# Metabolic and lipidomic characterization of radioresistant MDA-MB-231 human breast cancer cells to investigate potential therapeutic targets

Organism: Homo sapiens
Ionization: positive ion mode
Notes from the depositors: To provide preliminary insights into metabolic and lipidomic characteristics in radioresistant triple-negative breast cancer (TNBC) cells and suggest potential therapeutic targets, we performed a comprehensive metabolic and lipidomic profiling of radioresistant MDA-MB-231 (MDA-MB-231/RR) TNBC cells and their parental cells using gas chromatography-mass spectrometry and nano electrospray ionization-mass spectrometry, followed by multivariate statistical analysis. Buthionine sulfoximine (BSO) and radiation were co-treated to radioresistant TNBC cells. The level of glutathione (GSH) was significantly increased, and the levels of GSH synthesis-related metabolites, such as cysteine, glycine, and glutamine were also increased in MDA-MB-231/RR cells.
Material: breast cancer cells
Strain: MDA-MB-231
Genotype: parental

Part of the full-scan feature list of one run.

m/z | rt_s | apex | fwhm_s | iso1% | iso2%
986.3 | 113 | 2.0e4 | 10 | - | -
523.3 | 113 | 1.9e4 | 5 | - | -
504.6 | 113 | 1.9e4 | 9 | - | -
773.0 | 113 | 1.8e4 | 9 | - | -
746.5 | 113 | 3.2e4 | 5 | - | -
595.6 | 113 | 2.3e4 | 2 | - | -
1059.4 | 113 | 2.2e4 | 2 | - | -
564.7 | 113 | 2.0e4 | 9 | - | -
687.2 | 113 | 1.7e4 | 5 | - | -
616.9 | 113 | 2.2e4 | 12 | - | -
735.5 | 113 | 1.9e4 | 7 | - | -
772.5 | 113 | 1.7e4 | 6 | - | -
609.4 | 113 | 2.9e4 | 11 | - | -
816.1 | 113 | 2.1e4 | 3 | - | -
797.5 | 113 | 1.8e4 | 9 | - | -
615.3 | 113 | 1.8e4 | 3 | - | -
796.0 | 113 | 1.6e4 | 3 | - | -
836.4 | 114 | 1.6e4 | 3 | - | -
508.6 | 114 | 2.5e4 | 4 | - | -
585.4 | 114 | 1.7e4 | 2 | - | -
830.7 | 114 | 1.6e4 | 10 | - | -
782.6 | 114 | 3.2e4 | 4 | - | -
808.5 | 114 | 2.4e4 | 3 | - | -
810.5 | 114 | 2.1e4 | 5 | - | -
579.6 | 114 | 2.5e4 | 8 | - | -
1036.5 | 114 | 2.0e4 | 3 | - | -
719.4 | 114 | 1.9e4 | 6 | - | -
744.5 | 114 | 1.9e4 | 4 | - | -
707.6 | 114 | 1.7e4 | 8 | - | -
617.0 | 114 | 1.7e4 | 3 | 62 | -
629.1 | 114 | 1.7e4 | 5 | - | -
640.1 | 114 | 1.6e4 | 1 | - | -
776.8 | 114 | 1.8e4 | 13 | - | -
795.7 | 114 | 1.6e4 | 1 | - | -
785.2 | 114 | 3.5e4 | 9 | - | -
615.0 | 114 | 2.3e4 | 9 | - | -
721.1 | 114 | 1.7e4 | 5 | - | -
820.2 | 115 | 3.5e4 | 4 | - | -
820.6 | 115 | 3.1e4 | 3 | - | -
805.1 | 115 | 2.8e4 | 4 | - | -
